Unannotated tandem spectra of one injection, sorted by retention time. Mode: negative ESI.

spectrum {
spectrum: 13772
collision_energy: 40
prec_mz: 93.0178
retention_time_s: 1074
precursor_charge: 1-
peak_mz	Int. %
65.040	100
73.011	31
74.991	69
76.988	52
}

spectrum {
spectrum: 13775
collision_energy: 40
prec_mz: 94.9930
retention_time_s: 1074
peak_mz	Int. %
76.970	100
78.959	11
94.993	21
}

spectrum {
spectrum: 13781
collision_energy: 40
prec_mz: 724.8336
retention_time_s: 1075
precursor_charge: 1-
peak_mz	Int. %
74.081	11
78.959	13
156.946	90
174.957	100
336.870	15
372.896	66
457.747	16
}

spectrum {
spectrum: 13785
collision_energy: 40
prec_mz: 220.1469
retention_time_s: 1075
peak_mz	Int. %
55.036	1
55.039	1
55.044	1
55.047	1
101.863	1
148.053	6
177.128	1
204.115	1
205.124	30
205.146	2
220.147	100
}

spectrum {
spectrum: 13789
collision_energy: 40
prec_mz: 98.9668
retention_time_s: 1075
peak_mz	Int. %
61.887	97
69.866	88
74.245	91
92.268	100
}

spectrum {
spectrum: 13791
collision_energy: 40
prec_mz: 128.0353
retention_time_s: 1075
peak_mz	Int. %
81.511	44
128.035	100
}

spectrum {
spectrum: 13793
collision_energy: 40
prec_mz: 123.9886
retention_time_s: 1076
peak_mz	Int. %
102.601	88
107.409	100
}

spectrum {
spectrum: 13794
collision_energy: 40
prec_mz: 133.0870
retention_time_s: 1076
peak_mz	Int. %
63.569	100
67.332	92
88.009	97
130.083	92
}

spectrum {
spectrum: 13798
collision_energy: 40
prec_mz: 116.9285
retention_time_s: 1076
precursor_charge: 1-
peak_mz	Int. %
82.283	9
84.816	8
95.930	8
100.926	100
105.980	9
}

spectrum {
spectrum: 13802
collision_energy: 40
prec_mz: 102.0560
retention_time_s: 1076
peak_mz	Int. %
65.609	81
80.772	91
82.581	100
97.735	98
}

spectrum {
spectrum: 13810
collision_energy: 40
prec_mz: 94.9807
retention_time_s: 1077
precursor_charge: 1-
peak_mz	Int. %
55.825	4
57.239	5
68.836	5
77.970	100
78.959	6
}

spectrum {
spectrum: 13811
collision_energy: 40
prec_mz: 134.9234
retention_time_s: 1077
peak_mz	Int. %
81.891	61
107.050	100
}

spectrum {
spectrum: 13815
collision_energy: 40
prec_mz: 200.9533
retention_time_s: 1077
peak_mz	Int. %
78.959	19
130.927	7
156.946	100
200.953	87
}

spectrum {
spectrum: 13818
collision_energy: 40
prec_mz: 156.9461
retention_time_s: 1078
peak_mz	Int. %
78.959	100
156.946	81
}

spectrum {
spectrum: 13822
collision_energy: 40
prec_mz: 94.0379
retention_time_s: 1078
peak_mz	Int. %
66.035	5
75.990	3
76.970	7
94.038	100
}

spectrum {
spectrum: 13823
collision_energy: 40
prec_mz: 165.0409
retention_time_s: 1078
peak_mz	Int. %
74.991	11
91.023	4
93.002	3
97.008	2
121.030	19
136.053	2
147.892	2
149.010	100
150.032	2
165.041	17
}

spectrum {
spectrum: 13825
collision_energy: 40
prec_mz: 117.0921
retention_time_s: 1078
peak_mz	Int. %
99.926	100
}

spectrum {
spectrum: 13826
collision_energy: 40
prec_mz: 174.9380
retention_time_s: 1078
peak_mz	Int. %
78.959	42
156.946	100
}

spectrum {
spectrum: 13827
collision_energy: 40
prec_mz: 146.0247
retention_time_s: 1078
peak_mz	Int. %
52.749	22
55.772	22
94.376	26
97.594	22
109.433	24
119.866	25
146.025	100
}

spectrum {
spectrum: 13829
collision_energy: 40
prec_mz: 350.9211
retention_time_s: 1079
peak_mz	Int. %
78.959	22
156.946	79
174.957	100
}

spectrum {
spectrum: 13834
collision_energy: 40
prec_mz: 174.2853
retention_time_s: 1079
peak_mz	Int. %
78.959	43
156.946	100
}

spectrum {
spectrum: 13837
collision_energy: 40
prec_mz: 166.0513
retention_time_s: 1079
peak_mz	Int. %
68.996	2
79.957	55
80.965	4
121.029	1
136.053	5
150.010	4
166.054	100
}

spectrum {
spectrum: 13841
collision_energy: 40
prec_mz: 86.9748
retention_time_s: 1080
peak_mz	Int. %
78.959	100
}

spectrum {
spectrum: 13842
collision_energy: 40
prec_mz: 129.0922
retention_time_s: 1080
peak_mz	Int. %
70.382	12
129.092	100
}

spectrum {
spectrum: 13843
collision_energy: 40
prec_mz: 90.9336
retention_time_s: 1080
peak_mz	Int. %
59.967	7
74.991	100
90.934	13
}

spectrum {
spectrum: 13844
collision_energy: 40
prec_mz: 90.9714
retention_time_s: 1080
peak_mz	Int. %
59.967	7
74.991	100
}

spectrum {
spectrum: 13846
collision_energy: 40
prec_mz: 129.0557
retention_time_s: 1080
peak_mz	Int. %
61.270	95
70.333	94
90.697	91
95.428	100
}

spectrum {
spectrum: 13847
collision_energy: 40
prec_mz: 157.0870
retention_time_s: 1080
peak_mz	Int. %
78.959	100
}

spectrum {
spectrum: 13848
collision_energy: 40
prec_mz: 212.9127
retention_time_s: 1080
peak_mz	Int. %
64.084	3
78.959	100
182.853	3
212.913	20
}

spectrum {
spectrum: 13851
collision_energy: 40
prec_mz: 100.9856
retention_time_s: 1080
peak_mz	Int. %
56.995	100
61.984	85
94.070	94
}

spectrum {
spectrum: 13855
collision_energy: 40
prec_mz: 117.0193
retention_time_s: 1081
peak_mz	Int. %
77.942	2
99.926	100
}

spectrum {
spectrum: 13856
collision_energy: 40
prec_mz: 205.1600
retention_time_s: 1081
peak_mz	Int. %
78.959	5
104.071	3
109.866	3
125.929	6
133.066	5
148.053	4
205.160	100
}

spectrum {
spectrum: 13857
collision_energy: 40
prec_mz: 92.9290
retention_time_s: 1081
peak_mz	Int. %
65.040	91
73.012	29
74.991	100
76.988	61
92.929	97
}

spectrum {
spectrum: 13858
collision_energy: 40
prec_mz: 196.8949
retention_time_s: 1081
peak_mz	Int. %
78.959	100
178.928	3
196.894	5
}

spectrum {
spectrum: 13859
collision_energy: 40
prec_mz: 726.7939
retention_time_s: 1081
peak_mz	Int. %
64.978	8
78.959	9
124.881	8
278.870	14
315.753	9
338.860	21
356.861	43
374.872	100
525.478	9
550.833	21
}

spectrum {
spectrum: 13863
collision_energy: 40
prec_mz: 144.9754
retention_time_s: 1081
peak_mz	Int. %
69.294	90
85.793	95
111.722	95
114.120	100
}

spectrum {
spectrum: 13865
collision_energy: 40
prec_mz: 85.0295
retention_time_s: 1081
peak_mz	Int. %
55.679	31
85.029	100
}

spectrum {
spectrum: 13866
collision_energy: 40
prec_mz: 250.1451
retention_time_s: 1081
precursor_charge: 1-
peak_mz	Int. %
55.064	2
78.959	17
95.998	2
178.051	7
179.058	3
190.774	2
214.927	6
216.851	7
217.848	2
218.121	2
231.875	14
232.873	5
232.938	2
245.853	2
250.145	100
}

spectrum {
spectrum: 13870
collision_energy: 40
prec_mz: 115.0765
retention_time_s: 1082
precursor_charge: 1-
peak_mz	Int. %
84.092	17
86.627	18
99.926	100
}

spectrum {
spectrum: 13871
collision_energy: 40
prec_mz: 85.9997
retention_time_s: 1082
peak_mz	Int. %
64.650	15
75.093	15
86.000	100
}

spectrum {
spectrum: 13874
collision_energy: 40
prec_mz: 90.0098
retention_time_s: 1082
peak_mz	Int. %
90.010	100
}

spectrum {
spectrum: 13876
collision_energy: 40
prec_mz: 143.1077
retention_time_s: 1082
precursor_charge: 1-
peak_mz	Int. %
55.500	63
76.330	63
99.926	100
}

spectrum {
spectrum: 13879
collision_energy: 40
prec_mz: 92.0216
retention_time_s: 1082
peak_mz	Int. %
59.967	8
60.967	9
74.991	26
75.990	100
75.994	13
92.022	18
}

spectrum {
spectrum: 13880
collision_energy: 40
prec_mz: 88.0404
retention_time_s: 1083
peak_mz	Int. %
61.889	40
78.959	77
80.963	75
88.041	100
}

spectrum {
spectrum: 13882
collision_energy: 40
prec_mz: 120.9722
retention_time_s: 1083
peak_mz	Int. %
72.941	15
93.034	100
94.993	62
104.079	16
}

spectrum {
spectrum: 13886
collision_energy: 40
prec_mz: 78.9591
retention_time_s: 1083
peak_mz	Int. %
78.919	2
78.959	100
}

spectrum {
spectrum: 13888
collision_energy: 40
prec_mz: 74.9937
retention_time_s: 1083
peak_mz	Int. %
59.967	100
73.029	6
74.991	87
74.994	56
}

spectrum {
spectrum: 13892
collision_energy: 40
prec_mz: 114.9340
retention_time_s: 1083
peak_mz	Int. %
60.144	8
75.184	8
97.931	30
114.934	100
}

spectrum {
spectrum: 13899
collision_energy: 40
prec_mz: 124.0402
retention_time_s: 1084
peak_mz	Int. %
56.517	60
67.644	62
78.959	74
124.040	100
}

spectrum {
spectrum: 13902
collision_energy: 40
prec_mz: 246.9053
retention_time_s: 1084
peak_mz	Int. %
192.076	4
234.896	4
246.906	100
}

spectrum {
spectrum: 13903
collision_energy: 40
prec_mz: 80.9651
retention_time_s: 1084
peak_mz	Int. %
78.959	37
80.965	100
}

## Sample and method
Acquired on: Thermo Q Exactive HF-X Orbitrap
Sample: run type: pooled QC; method: negative ion data-dependent MS/MS; material: Blood (serum); chromatography: HILIC; SeQuant ZIC- pHILIC (150 x 2.1mm,5um)
Title: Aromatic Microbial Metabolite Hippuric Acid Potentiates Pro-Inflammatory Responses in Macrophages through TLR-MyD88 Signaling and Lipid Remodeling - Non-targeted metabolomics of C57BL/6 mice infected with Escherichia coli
